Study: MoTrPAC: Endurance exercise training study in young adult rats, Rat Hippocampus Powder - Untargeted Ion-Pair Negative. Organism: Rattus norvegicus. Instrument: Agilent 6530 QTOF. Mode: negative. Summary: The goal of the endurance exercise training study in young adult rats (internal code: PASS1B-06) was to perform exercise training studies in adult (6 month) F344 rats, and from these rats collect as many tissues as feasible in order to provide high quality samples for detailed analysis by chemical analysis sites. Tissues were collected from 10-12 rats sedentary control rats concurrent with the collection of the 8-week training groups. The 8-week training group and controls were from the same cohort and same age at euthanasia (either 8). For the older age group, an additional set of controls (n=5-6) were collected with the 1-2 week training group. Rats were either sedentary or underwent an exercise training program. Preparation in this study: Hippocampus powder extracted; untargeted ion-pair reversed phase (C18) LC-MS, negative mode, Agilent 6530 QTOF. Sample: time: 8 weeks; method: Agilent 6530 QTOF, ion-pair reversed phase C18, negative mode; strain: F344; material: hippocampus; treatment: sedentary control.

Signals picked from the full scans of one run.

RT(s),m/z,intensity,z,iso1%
864,998.029,1.4e3,-,-
864,485.266,1.2e3,-,-
864,986.003,1.1e3,-,-
865,1104.027,2.1e3,-,-
865,1092.024,2.1e3,1,91
865,1148.031,2.1e3,-,-
865,1084.022,1.8e3,-,-
865,1182.041,1.8e3,-,-
865,1028.010,1.8e3,-,-
865,1096.031,1.8e3,-,-
865,1112.024,1.7e3,-,-
865,1130.029,1.7e3,-,-
865,1010.023,1.7e3,-,-
865,1030.024,1.6e3,-,-
865,1076.029,1.6e3,-,-
865,497.302,1.6e3,-,-
865,1170.020,1.6e3,-,-
865,1024.014,1.5e3,-,-
865,407.256,1.3e3,-,-
865,1003.020,1.1e3,-,-
865,309.144,9.9e2,-,-
866,891.979,4.2e3,1,29
866,1040.017,3.2e3,-,-
866,982.005,2.2e3,-,-
866,1128.022,2.1e3,-,-
866,1066.022,2.1e3,-,-
866,1061.995,2.1e3,1,67
866,787.232,2.0e3,1,50
866,1090.021,1.9e3,-,-
866,1036.018,1.9e3,-,-
866,617.280,1.9e3,-,-
866,498.286,1.9e3,-,-
866,872.207,1.8e3,-,-
866,1141.023,1.8e3,-,-
866,1160.032,1.8e3,-,-
866,1074.023,1.8e3,-,-
866,1012.010,1.7e3,-,-
866,1060.022,1.6e3,-,-
866,996.006,1.6e3,-,-
866,1058.022,1.6e3,-,-
866,978.003,1.5e3,-,-
866,412.309,1.4e3,-,-
866,955.976,1.4e3,-,-
866,461.148,1.4e3,-,-
866,1127.127,1.2e3,1,71
866,957.183,1.2e3,-,-
866,464.125,1.2e3,-,-
866,946.012,1.1e3,-,-
866,970.999,1.0e3,-,-
866,896.999,9.9e2,-,-
867,484.267,3.8e3,1,40
867,976.962,3.2e3,-,-
867,801.968,3.2e3,-,-
867,1061.931,3.1e3,-,-
867,475.307,2.6e3,-,-
867,1146.905,2.4e3,-,-
867,379.146,2.3e3,-,-
867,1062.015,2.3e3,-,-
867,1164.030,2.3e3,-,-
867,1034.003,2.0e3,-,-
867,857.994,1.9e3,-,-
867,1082.024,1.9e3,-,-
867,1056.015,1.9e3,-,-
867,1042.159,1.8e3,-,-
867,551.310,1.8e3,-,-
867,1016.021,1.6e3,-,-
867,648.323,1.6e3,-,-
867,1147.006,1.6e3,-,-
867,702.258,1.5e3,-,-
867,988.013,1.5e3,-,-
867,974.018,1.5e3,-,-
867,595.300,1.4e3,-,-
867,964.003,1.4e3,-,-
867,952.006,1.4e3,-,-
867,1187.016,1.3e3,-,-
867,940.011,1.2e3,-,-
867,1065.004,1.2e3,-,-
867,929.995,1.2e3,-,-
867,1000.015,1.1e3,-,-
867,938.016,1.1e3,-,-
868,503.371,3.9e3,1,41
868,379.150,2.5e3,-,-
868,354.217,2.1e3,-,-
868,994.016,2.0e3,-,-
868,1026.028,1.6e3,-,-
868,954.020,1.5e3,-,-
868,1185.011,1.3e3,-,-
868,906.006,1.2e3,-,-
868,1031.017,1.2e3,-,-
868,1111.041,1.1e3,-,-
869,872.010,2.8e3,-,-
869,1142.025,2.2e3,-,-
869,1052.012,2.1e3,-,-
869,1115.003,1.9e3,-,-
869,1194.027,1.9e3,-,-
869,1176.029,1.8e3,-,-
869,1125.011,1.6e3,-,-
869,542.306,1.6e3,1,57
869,1086.019,1.5e3,-,-
869,998.014,1.5e3,-,-
